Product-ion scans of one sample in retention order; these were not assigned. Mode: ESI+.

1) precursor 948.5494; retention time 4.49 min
50-100%:
279.1376; 307.1326; 948.5488
15-50%:
136.0769; 169.1355; 197.1306; 231.1728; 292.1323; 436.1777; 441.3125; 615.8781; 730.9617; 731.4633; 745.3862; 833.4653; 833.9645; 890.0084; 890.5094

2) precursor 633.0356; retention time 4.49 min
50-100%:
136.0776; 279.1372; 307.1324
15-50%:
86.0977; 169.1349; 197.1305; 231.1730; 280.1394; 292.1331; 436.1786
0-15%:
70.0670; 116.0717; 181.0997; 183.1514; 202.0887; 211.1465; 273.1109; 510.8083

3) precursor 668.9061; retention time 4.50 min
50-100%:
171.1507; 199.1460; 227.1047; 583.3320
15-50%:
86.0978; 136.0775; 199.1107; 217.1370; 231.1729; 245.1303; 298.2166; 326.1741; 342.1854; 427.2761; 455.2700; 457.2718; 584.3333
0-15%:
486.2771

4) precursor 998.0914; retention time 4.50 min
50-100%:
229.1570; 258.1110; 405.2184; 534.2636; 995.5602; 996.0566; 996.5624; 998.0908
15-50%:
136.0780; 183.1516; 197.1304; 211.1456; 216.1000; 249.1635; 285.1241; 303.1331; 342.2433; 441.3150

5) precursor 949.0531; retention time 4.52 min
50-100%:
279.1383; 307.1340; 436.1796; 949.0524
15-50%:
136.0775; 169.1362; 197.1314; 211.1475; 231.1739; 292.1344; 310.2175; 441.3150; 615.8805; 632.3035; 730.9640; 731.4652; 745.3886; 833.4667

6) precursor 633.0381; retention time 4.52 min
50-100%:
136.0770; 279.1392; 307.1337
15-50%:
70.0678; 86.0985; 169.1363; 197.1311; 231.1739; 292.1353; 436.1776
0-15%:
116.0725; 181.0984; 183.1508; 202.0888; 209.0941; 211.1494; 273.1100; 280.1411

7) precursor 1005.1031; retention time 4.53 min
50-100%:
527.2906; 647.3502; 1005.1040
15-50%:
136.0775; 199.1835; 227.1790; 258.1122; 292.1338; 342.2445; 390.2448; 421.1789; 518.3056; 528.2930; 534.2654; 648.3532; 681.4310
0-15%:
211.1473; 995.6168

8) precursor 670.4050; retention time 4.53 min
50-100%:
86.0984; 136.0770; 199.1837; 227.1792; 292.1340
15-50%:
70.0677; 132.1038; 169.1365; 181.1007; 183.1517; 211.1474; 258.1123; 342.2445; 390.2450; 421.1790; 518.3047; 647.3493; 654.3849

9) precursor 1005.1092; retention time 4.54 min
50-100%:
527.2940; 1005.1097
15-50%:
120.0831; 136.0783; 199.1847; 227.1805; 292.1349; 323.1792; 342.2468; 421.1814; 430.2392; 518.3080; 528.2959; 647.3550
0-15%:
258.1140; 390.2477; 534.2681; 648.3571

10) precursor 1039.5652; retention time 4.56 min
50-100%:
323.1779; 392.2001; 640.3792
15-50%:
120.0822; 212.1447; 226.1227; 245.1346; 296.1661; 395.2371; 410.2128; 428.2227; 491.2739; 509.2819; 526.2783; 543.3228; 641.3841
0-15%:
583.3371; 922.4789

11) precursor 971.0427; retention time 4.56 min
50-100%:
491.2285; 583.3345; 638.3647
15-50%:
136.0780; 166.0561; 197.1321; 217.1372; 227.1071; 235.1492; 245.1331; 263.1451; 265.1270; 296.2032; 326.1780; 340.1676; 342.1897; 455.2719; 492.2339

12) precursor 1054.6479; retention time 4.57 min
50-100%:
1054.6486
15-50%:
136.0789; 227.1810; 292.1367; 421.1827; 441.3186; 518.3109; 647.3565; 648.3599
0-15%:
199.1854; 258.1146; 390.2487; 534.2698; 843.4830; 939.0616; 939.5626; 956.5706; 996.1069

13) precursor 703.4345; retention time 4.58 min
50-100%:
86.0990; 136.0789; 199.1857; 227.1812; 231.1762; 292.1370; 647.3569
15-50%:
169.1378; 181.1021; 183.1535; 211.1494; 258.1154; 390.2477; 405.2264; 421.1834; 518.3104; 534.2692; 648.3599

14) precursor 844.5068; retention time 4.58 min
50-100%:
187.1487; 342.2475
15-50%:
183.1536; 211.1494; 215.1444; 343.2506; 431.2248; 844.5053
0-15%:
188.1521; 245.1923; 316.1942; 530.2949; 552.3892; 607.3364; 673.8870; 722.4138; 778.9574; 779.4589

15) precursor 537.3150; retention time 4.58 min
50-100%:
136.0789
15-50%:
86.0987; 169.1376; 181.1015; 199.1848; 227.1801; 292.1369
0-15%:
70.0684; 84.0471; 102.0581; 119.0517; 137.0820; 197.1338; 200.1861; 249.1662; 421.1808; 457.7403; 514.2881

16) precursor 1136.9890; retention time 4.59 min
50-100%:
601.3497
15-50%:
602.3521
0-15%:
147.0800; 245.1347; 260.1673; 296.2043; 342.1898; 427.2816; 455.2767; 504.2953; 603.3531; 638.3666; 700.4194; 887.9905; 888.4904; 933.5657; 1032.6355; 1033.6385

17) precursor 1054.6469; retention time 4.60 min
50-100%:
647.3563; 1054.6475
15-50%:
136.0788; 227.1809; 292.1365; 421.1826; 441.3183; 518.3109; 648.3593
0-15%:
199.1855; 258.1146; 390.2487; 534.2695; 619.3602; 843.4830; 939.0602; 939.5621; 956.5693

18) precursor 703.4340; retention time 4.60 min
50-100%:
86.0988; 136.0788; 199.1852; 227.1812; 231.1761; 292.1360
15-50%:
169.1377; 181.1016; 183.1531; 197.1330; 211.1493; 258.1143; 390.2487; 421.1823; 518.3099; 534.2689; 647.3556; 648.3572

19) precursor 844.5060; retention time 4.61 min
50-100%:
187.1487; 342.2472
15-50%:
183.1537; 211.1492; 215.1443; 343.2503; 431.2238; 844.5057
0-15%:
188.1516; 216.1476; 245.1921; 316.1941; 453.2566; 530.2953; 552.3879; 583.3414; 607.3348; 809.3988

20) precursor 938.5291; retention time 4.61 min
50-100%:
292.1364; 420.1987; 743.4272; 922.4866; 938.5295
15-50%:
188.0753; 205.1018; 211.1490; 242.1557; 402.1869; 452.2983; 615.3452; 615.8464; 671.8881; 744.4304; 792.4631; 809.3992; 835.9796

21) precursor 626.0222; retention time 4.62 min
50-100%:
188.0749; 623.0463
15-50%:
159.0955; 183.1536; 189.0875; 205.1022; 211.1490; 217.0874; 292.1361; 622.0445; 624.0492
0-15%:
101.0747; 110.0737; 146.0622; 171.0795; 246.1302; 293.1377; 615.3448

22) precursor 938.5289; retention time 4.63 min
50-100%:
205.1023; 292.1362; 743.4265; 922.4859; 938.5279
15-50%:
183.1536; 188.0753; 211.1490; 242.1552; 402.1870; 420.1986; 452.2978; 615.3436; 615.8467; 671.8879; 744.4291; 792.4626; 809.3985

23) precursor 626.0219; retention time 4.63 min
50-100%:
623.0468
15-50%:
188.0749; 205.1015; 292.1347; 622.0419; 624.0505
0-15%:
86.0988; 110.0743; 146.0639; 159.0955; 171.0790; 183.1530; 189.0897; 211.1488; 217.0870; 461.7473; 540.0186; 541.0196

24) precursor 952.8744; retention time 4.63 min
50-100%:
227.1079; 475.2338; 583.3391; 767.4237
15-50%:
197.1326; 199.1120; 249.1324; 296.2038; 315.1744; 326.1790; 340.1696; 342.1888; 453.2561; 455.2745; 476.2369; 584.3407; 638.3658; 768.4258

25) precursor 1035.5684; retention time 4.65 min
50-100%:
392.2024; 640.3821
15-50%:
120.0835; 323.1791; 395.2384; 410.2135; 491.2725; 526.2834; 641.3843
0-15%:
295.1474; 393.2055; 509.2832; 543.3257; 673.3521; 809.3989; 922.4861; 942.8472; 943.1814

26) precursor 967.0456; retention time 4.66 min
50-100%:
227.1079; 475.2337; 583.3378
15-50%:
199.1125; 217.1388; 235.1493; 245.1343; 249.1324; 263.1455; 296.2032; 326.1788; 342.1888; 455.2755; 476.2374; 584.3408; 638.3664; 887.9885; 888.4903

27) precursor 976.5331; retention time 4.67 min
50-100%:
136.0784; 217.1385; 235.1493; 245.1339; 263.1456
15-50%:
226.1229; 227.1075; 340.1705; 453.2578; 475.2343; 578.3146; 700.3760; 700.8758; 709.7183; 710.0520; 710.3870; 756.9178; 910.9969

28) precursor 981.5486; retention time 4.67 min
50-100%:
235.1501; 392.2029; 640.3812
15-50%:
120.0839; 136.0785; 217.1383; 226.1230; 245.1335; 263.1468; 323.1793; 340.1688; 395.2403; 410.2135; 491.2722; 583.3384; 593.3194; 641.3873; 706.4061

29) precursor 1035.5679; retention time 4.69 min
50-100%:
392.2027; 640.3815
15-50%:
120.0836; 323.1790; 395.2384; 410.2137; 491.2734; 526.2830; 641.3840; 673.3512
0-15%:
159.1166; 295.1475; 393.2057; 509.2842; 543.3265; 809.3968; 922.4858; 942.8469

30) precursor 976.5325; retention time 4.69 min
50-100%:
136.0792; 217.1385; 235.1495; 263.1455; 340.1700
15-50%:
226.1242; 227.1081; 245.1337; 360.2009; 475.2344; 640.3795; 700.3741; 700.8771; 709.7158; 710.0518; 710.3864; 756.9213; 910.9934

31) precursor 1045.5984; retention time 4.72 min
50-100%:
187.1489; 292.1366; 420.1966; 743.4271; 1045.5967
15-50%:
205.1017; 211.1485; 215.1435; 216.1023; 242.1547; 402.1870; 431.2230; 452.2973; 475.2339; 533.2855; 583.3375; 744.4321; 778.9552

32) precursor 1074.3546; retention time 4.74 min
50-100%:
227.1080; 475.2338; 583.3374
15-50%:
197.1328; 230.1184; 249.1332; 296.2036; 326.1787; 342.1889; 412.2280; 455.2757; 476.2392; 529.3105; 537.3135; 584.3421; 638.3659; 1057.5638; 1058.5702

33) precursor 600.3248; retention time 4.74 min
50-100%:
120.0835; 227.1080; 267.1555; 295.1510
15-50%:
166.0908; 199.1114; 217.1397; 245.1344; 265.1627; 326.1789; 394.2214; 465.2593; 471.2360
0-15%:
228.1127; 268.1593; 296.1565; 491.2630; 562.3154

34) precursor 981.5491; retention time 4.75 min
50-100%:
323.1780; 392.2020; 640.3798
15-50%:
120.0827; 187.1118; 217.1378; 226.1247; 295.1490; 343.1726; 395.2388; 410.2125; 491.2718; 526.2843; 543.3265; 593.3163; 641.3884; 706.4058; 707.4048

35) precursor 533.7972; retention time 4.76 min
50-100%:
120.0835; 180.1062
15-50%:
199.1123; 217.1387; 219.1540; 227.1076; 245.1343; 247.1505
0-15%:
121.0862; 141.1056; 169.1020; 181.1082; 218.1416; 279.1754; 318.1868; 326.1808; 374.1812; 471.2357

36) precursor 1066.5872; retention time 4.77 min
50-100%:
326.1794; 505.2777; 749.4044; 1066.5842
15-50%:
227.1081; 245.1337; 471.2336; 506.2791; 562.3144; 570.3064; 750.4067; 820.4430; 887.4892
0-15%:
217.1380; 247.1503; 279.1761; 316.1726; 318.1894

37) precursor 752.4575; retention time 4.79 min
50-100%:
231.1752; 233.1703; 261.1661
15-50%:
86.0986; 120.0836; 136.0779; 183.1534; 258.1143; 262.1687; 292.1361; 374.2528; 405.2249; 421.1819; 711.4108
0-15%:
169.1378; 211.1492; 249.1654; 665.3824

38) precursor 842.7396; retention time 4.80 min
50-100%:
147.0800; 601.3478
15-50%:
130.0521; 197.1329; 217.1395; 226.1220; 245.1329; 260.1658; 263.1449; 337.2307; 340.1700; 342.1890; 365.2281; 427.2807; 453.2561; 455.2761; 602.3502; 638.3644

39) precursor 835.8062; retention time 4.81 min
50-100%:
120.0828; 183.1524; 188.0750; 205.1027; 211.1479; 216.1028; 292.1335; 392.2020
15-50%:
159.0967; 226.1241; 278.1558; 285.1231; 295.1470; 303.1387; 323.1777; 324.2377; 410.2135; 640.3806

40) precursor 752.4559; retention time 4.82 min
50-100%:
86.0990; 231.1758; 233.1708; 261.1656
15-50%:
120.0836; 136.0783; 169.1378; 183.1530; 185.1688; 197.1315; 211.1509; 249.1673; 258.1133; 292.1356; 374.2522; 405.2273; 421.1828; 711.4101

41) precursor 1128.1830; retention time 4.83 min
50-100%:
601.3491; 602.3492
15-50%:
261.1661; 340.1693; 374.2532; 455.2743; 603.3521; 794.4268; 1032.6359; 1033.6362; 1128.1809
0-15%:
260.1660; 342.1896; 441.3170; 537.3176; 638.3681; 827.9801; 828.4842

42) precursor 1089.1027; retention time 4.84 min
50-100%:
392.2026; 640.3815
15-50%:
120.0836; 187.1484; 323.1790; 395.2384; 410.2130; 491.2725; 509.2844; 526.2838; 527.2924; 641.3848; 673.3532
0-15%:
212.1447; 295.1475; 393.2039; 543.3261; 840.5018

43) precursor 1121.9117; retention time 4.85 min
50-100%:
601.3498
15-50%:
120.0833; 136.0788; 169.1377; 197.1334; 213.1651; 231.1760; 292.1360; 310.2199; 421.1820; 441.3177; 602.3487; 730.9698; 731.4732; 1008.5682; 1008.9053; 1032.6348; 1094.7002

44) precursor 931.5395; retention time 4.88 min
50-100%:
136.0786; 143.1215; 231.1757; 233.1343; 292.1361; 649.3381; 649.8419; 722.8750; 779.4158
15-50%:
86.0997; 169.1379; 171.1163; 197.1331; 441.3183; 723.3716; 734.3902; 779.9224; 836.4614

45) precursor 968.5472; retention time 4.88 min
50-100%:
217.1387; 226.1232; 227.1080; 235.1499; 263.1457; 326.1788; 340.1695; 342.2485; 475.2351; 583.3378
15-50%:
169.1382; 183.1524; 211.1485; 245.1338; 360.2008; 365.2258; 453.2556; 609.3535

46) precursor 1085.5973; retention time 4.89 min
50-100%:
323.1789; 392.2032; 410.2123; 491.2724; 640.3810
15-50%:
120.0838; 187.1485; 212.1452; 219.1396; 295.1464; 295.1842; 393.2038; 395.2379; 509.2854; 526.2816; 641.3840; 673.3552; 840.5018

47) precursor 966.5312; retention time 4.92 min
50-100%:
217.1389; 227.1081; 235.1495; 340.1704; 475.2339; 583.3389
15-50%:
136.0787; 199.1115; 226.1242; 245.1336; 263.1455; 326.1780; 337.2322; 360.2000; 365.2269; 453.2560; 609.3569; 871.4930

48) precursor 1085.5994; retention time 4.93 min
50-100%:
323.1794; 392.2023; 410.2136; 491.2735; 640.3809
15-50%:
120.0838; 219.1389; 295.1466; 332.2261; 393.2056; 395.2376; 464.2935; 509.2847; 526.2834; 622.3719; 641.3858; 673.3538; 840.5048

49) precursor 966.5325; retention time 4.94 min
50-100%:
217.1381; 227.1080; 235.1494; 263.1455; 326.1790; 340.1706; 475.2343; 583.3373
15-50%:
136.0788; 226.1244; 245.1344; 360.2004; 365.2286; 453.2562; 455.2750; 609.3533; 709.7181; 710.0509

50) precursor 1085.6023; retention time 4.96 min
50-100%:
323.1795; 392.2029; 410.2135; 491.2732; 640.3826
15-50%:
120.0840; 219.1382; 295.1486; 393.2054; 395.2393; 481.2885; 492.2747; 509.2855; 526.2833; 622.3715; 641.3859; 673.3541; 840.5014

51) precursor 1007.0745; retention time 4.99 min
50-100%:
227.1076; 340.1702; 475.2328; 583.3391
15-50%:
201.1281; 226.1248; 249.1328; 300.1990; 326.1789; 342.1892; 365.2269; 453.2570; 455.2730; 463.2672; 584.3414; 638.3629; 809.4417; 933.5658

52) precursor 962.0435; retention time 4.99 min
50-100%:
217.1374; 227.1082; 235.1481; 245.1351; 326.1816; 340.1701; 457.2752; 583.3345
15-50%:
136.0783; 226.1241; 263.1454; 337.2321; 360.1993; 365.2275; 453.2590; 455.2783; 609.3536; 638.3649

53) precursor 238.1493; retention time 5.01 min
50-100%:
178.1266
15-50%:
136.1155; 148.0790
0-15%:
91.0555; 94.0672; 108.0841; 109.0677; 119.0890; 121.0904; 137.0992; 137.1185; 149.0852; 150.1308; 162.0943; 179.1301; 220.0866; 238.1500

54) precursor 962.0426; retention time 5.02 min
50-100%:
227.1086; 263.1458; 340.1691; 583.3378
15-50%:
217.1394; 226.1242; 245.1339; 249.1349; 326.1783; 342.1905; 360.1996; 365.2251; 453.2565; 455.2728; 475.2353; 489.2514; 584.3398; 609.3528

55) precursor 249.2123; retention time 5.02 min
50-100%:
205.0594; 220.0838; 221.0914
15-50%:
177.0269; 204.0537; 206.0698; 222.0634
0-15%:
146.0603; 148.0792; 158.0654; 165.0224; 173.0886; 176.0227; 180.0495; 190.0350; 194.0299; 207.0697; 237.0888

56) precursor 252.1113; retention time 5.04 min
50-100%:
205.0603; 220.0843; 221.0918
15-50%:
177.0278; 204.0518; 206.0681; 222.0639
0-15%:
147.0758; 149.1423; 164.0191; 178.0332; 190.0352; 191.0417; 194.0309; 207.0556; 223.0662; 224.0554; 237.0865

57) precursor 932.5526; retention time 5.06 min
50-100%:
136.0789; 169.1373; 197.1330; 231.1750; 326.1801; 667.8602; 914.5370
15-50%:
86.0989; 183.1529; 211.1489; 258.1150; 292.1356; 339.2115; 392.2037; 441.3191; 640.3805; 730.9683; 801.4515

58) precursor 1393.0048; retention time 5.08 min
50-100%:
640.3821
15-50%:
197.1334; 326.1786; 641.3845; 1393.0054
0-15%:
169.1372; 323.1795; 327.1815; 410.2137; 491.2727; 509.2834; 543.3254; 642.3876; 673.3546; 787.4534; 800.4011; 1176.1238; 1176.6239

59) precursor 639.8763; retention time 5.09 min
50-100%:
120.0832; 219.1538; 227.1080
15-50%:
86.0992; 217.1370; 245.1355; 245.1929; 247.1505; 318.1903; 326.1791; 471.2350
0-15%:
132.1066; 298.1846; 316.1689; 445.2542; 473.2491; 562.3155; 570.3011

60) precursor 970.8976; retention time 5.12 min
50-100%:
183.1536; 219.0853; 231.1749; 339.2115; 344.1349; 441.3187; 656.3214
15-50%:
136.0787; 169.1372; 211.1488; 292.1342; 410.2509; 421.1828; 557.3237; 670.4105; 730.9717; 803.3961; 916.4825

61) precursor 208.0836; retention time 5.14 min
50-100%:
165.0284; 208.0838
15-50%:
178.0368; 192.0530; 193.0600
0-15%:
137.0327; 152.0222; 166.0017; 166.0290; 167.0253; 179.0364; 180.0305; 194.0613

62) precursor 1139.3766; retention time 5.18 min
50-100%:
323.1790; 392.2025; 410.2140; 491.2730; 840.5051
15-50%:
120.0833; 173.1329; 187.1482; 201.1272; 219.1388; 295.1462; 393.2067; 395.2389; 509.2821; 526.2841; 622.3695; 640.3812; 673.3543

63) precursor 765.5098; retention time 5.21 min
50-100%:
233.1699; 261.1660; 374.2534
15-50%:
262.1686; 375.2556; 521.3240
0-15%:
86.0980; 120.0842; 234.1733; 245.1920; 329.2287; 392.2616; 408.2362; 493.3302; 522.3279; 606.4193; 634.4099; 765.5058

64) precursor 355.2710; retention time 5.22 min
50-100%:
355.2707
15-50%:
105.0728; 107.0878; 119.0880; 133.1043; 145.1042; 147.1204; 159.1201; 185.1353; 187.1534; 199.1522; 213.1687; 245.1589; 254.2096
0-15%:
131.0885; 211.1521; 227.1826; 247.1746

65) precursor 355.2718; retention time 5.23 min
50-100%:
355.2719
15-50%:
107.0885; 119.0880; 121.1037; 133.1041; 145.1053; 147.1203; 157.1067; 159.1224; 161.1360; 173.1360; 185.1375; 187.1539; 199.1534; 211.1534; 213.1673; 239.1858; 254.2088

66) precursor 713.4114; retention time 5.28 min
50-100%:
120.0837; 227.1082; 233.1690; 261.1656
15-50%:
166.0906; 199.1129; 217.1382; 245.1340; 262.1680; 265.1612; 326.1781; 360.2398; 374.2522; 471.2348; 491.2594; 521.3246; 620.3963; 691.4283

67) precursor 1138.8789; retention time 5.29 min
50-100%:
323.1780; 392.2014; 410.2137; 491.2726
15-50%:
120.0831; 187.1488; 212.1431; 219.1384; 332.2276; 395.2381; 481.2865; 509.2806; 526.2850; 622.3695; 640.3756; 641.3864; 840.5051; 841.5094

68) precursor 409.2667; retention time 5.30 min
50-100%:
409.2660
15-50%:
407.2498
0-15%:
299.1588

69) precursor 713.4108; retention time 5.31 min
50-100%:
120.0839; 227.1067; 233.1702; 261.1649
15-50%:
166.0900; 169.1008; 199.1091; 217.1392; 245.1350; 265.1598; 326.1760; 360.2324; 367.2585; 374.2540; 471.2333; 491.2627
0-15%:
227.1795; 691.4339

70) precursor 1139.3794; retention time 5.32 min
50-100%:
323.1791; 392.2018; 410.2110; 491.2747
15-50%:
120.0835; 187.1480; 201.1274; 219.1386; 332.2260; 395.2397; 509.2844; 526.2816; 622.3698; 640.3807; 641.3870; 673.3534; 840.4991; 841.5062

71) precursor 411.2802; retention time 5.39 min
50-100%:
411.2814
15-50%:
409.2652

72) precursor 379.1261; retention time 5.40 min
50-100%:
165.0218
15-50%:
273.0811; 285.0826
0-15%:
107.0525; 141.0212; 147.0467; 153.0203; 166.0256; 167.0266; 183.0331; 274.0837; 286.0901

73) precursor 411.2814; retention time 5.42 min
50-100%:
411.2810
15-50%:
409.2644
0-15%:
309.1708

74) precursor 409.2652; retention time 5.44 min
50-100%:
409.2657
0-15%:
91.0574; 269.1408; 295.1549; 349.1763; 407.2497

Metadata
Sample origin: Mus musculus
MS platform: impact
Study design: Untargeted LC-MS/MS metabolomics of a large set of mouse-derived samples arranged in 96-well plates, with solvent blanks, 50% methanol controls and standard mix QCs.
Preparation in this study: C18 reversed-phase UHPLC, Bruker Maxis Impact QTOF, positive polarity data-dependent MS/MS; 5 µL injection; samples in 96-well plates.
Method: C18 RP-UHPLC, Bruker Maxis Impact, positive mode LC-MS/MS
